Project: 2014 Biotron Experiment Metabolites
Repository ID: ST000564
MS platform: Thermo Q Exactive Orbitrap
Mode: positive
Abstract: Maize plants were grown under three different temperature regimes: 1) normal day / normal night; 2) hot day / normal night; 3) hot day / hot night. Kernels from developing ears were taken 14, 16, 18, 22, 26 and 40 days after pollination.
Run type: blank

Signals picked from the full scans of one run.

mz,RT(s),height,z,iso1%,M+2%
86.097,972,2.3e5,-,-,-
771.572,972,5.6e4,-,-,-
421.767,972,3.7e4,-,-,-
407.346,973,3.6e4,-,-,-
113.518,973,5.5e4,-,-,-
877.572,973,4.8e4,-,-,-
94.046,973,3.8e4,-,-,-
126.078,974,9.8e4,-,-,-
421.266,974,6.7e4,-,-,-
343.286,974,5.8e4,-,-,-
83.041,975,2.4e5,-,-,-
113.017,975,4.8e4,-,-,-
436.237,975,3.7e4,-,-,-
83.069,975,2.2e5,-,-,-
315.253,976,2.7e5,-,-,-
83.044,976,6.4e4,-,-,-
265.193,976,6.1e4,-,-,-
143.082,976,2.1e5,-,-,-
447.397,977,4.2e5,-,-,-
83.081,977,2.2e5,-,-,-
83.041,977,1.5e5,-,-,-
316.256,977,6.1e4,-,-,-
337.235,977,5.9e4,-,-,-
83.077,977,7.9e4,-,-,-
255.232,977,5.2e4,-,-,-
89.072,978,6.7e4,-,-,-
332.280,978,3.6e4,-,-,-
447.350,979,5.5e4,-,-,-
809.085,979,4.7e4,-,-,-
127.112,981,1.5e5,-,-,-
422.290,981,9.5e4,-,-,-
427.246,981,7.7e4,1,35,-
89.504,981,4.2e4,-,-,-
89.507,981,2.7e5,-,-,-
83.053,981,1.9e5,-,-,-
383.333,981,4.8e4,-,-,-
86.097,982,1.8e5,-,-,-
364.342,982,4.4e4,-,-,-
126.078,982,9.8e4,-,-,-
464.423,982,6.5e4,-,-,-
86.097,983,2.8e5,-,-,-
352.291,983,5.1e4,-,-,-
477.407,983,8.7e4,1,38,-
413.345,983,4.2e4,-,-,-
469.379,984,4.8e4,-,-,-
83.053,985,2.2e5,-,-,-
89.507,986,2.8e5,-,-,-
83.080,986,1.8e5,-,-,-
452.240,986,1.0e5,-,-,-
343.788,986,4.1e4,-,-,-
543.444,987,3.4e5,-,-,-
110.522,987,3.6e5,-,-,-
83.069,987,2.2e5,-,-,-
430.390,987,1.2e5,-,-,-
126.078,988,9.2e4,-,-,-
89.507,990,2.6e5,-,-,-
341.342,990,4.4e4,-,-,-
101.061,991,8.5e4,-,-,-
453.244,991,3.9e4,-,-,-
567.433,991,4.3e4,-,-,-
544.448,992,1.3e5,-,-,-
431.393,992,4.2e4,-,-,-
436.226,992,3.8e4,-,-,-
83.053,992,2.0e5,-,-,-
560.471,994,3.1e5,1,39,-
83.041,994,2.2e5,-,-,-
83.045,994,8.7e4,-,-,-
747.609,994,6.2e4,-,-,-
599.159,995,2.7e5,-,-,-
566.430,995,1.8e5,-,-,-
153.077,995,3.7e4,-,-,-
778.537,995,3.8e4,-,-,-
98.985,996,8.1e4,-,-,-
89.507,996,2.9e5,-,-,-
283.282,996,1.7e5,1,12,-
600.162,997,1.1e5,-,-,-
427.246,997,5.4e4,-,-,-
405.264,997,4.5e4,-,-,-
86.097,997,2.6e5,-,-,-
744.554,998,4.4e5,-,-,-
83.081,998,2.3e5,-,-,-
422.290,998,5.5e4,-,-,-
83.081,999,2.1e5,-,-,-
382.332,999,1.3e5,-,-,-
85.040,999,8.1e4,-,-,-
822.598,999,4.1e4,-,-,-
89.507,999,3.1e5,-,-,-
165.102,999,5.3e4,-,-,-
83.042,1000,2.3e5,-,-,-
836.616,1000,1.5e5,1,40,-
442.408,1000,1.1e5,-,-,-
740.557,1000,4.4e4,-,-,-
89.507,1000,2.8e5,-,-,-
83.077,1000,7.6e4,-,-,-
179.071,1000,3.8e4,-,-,-
83.045,1000,1.0e5,-,-,-
83.049,1000,4.0e4,-,-,-
766.573,1001,1.5e5,1,48,-
132.035,1001,6.1e4,-,-,-
172.072,1001,5.9e4,-,-,-
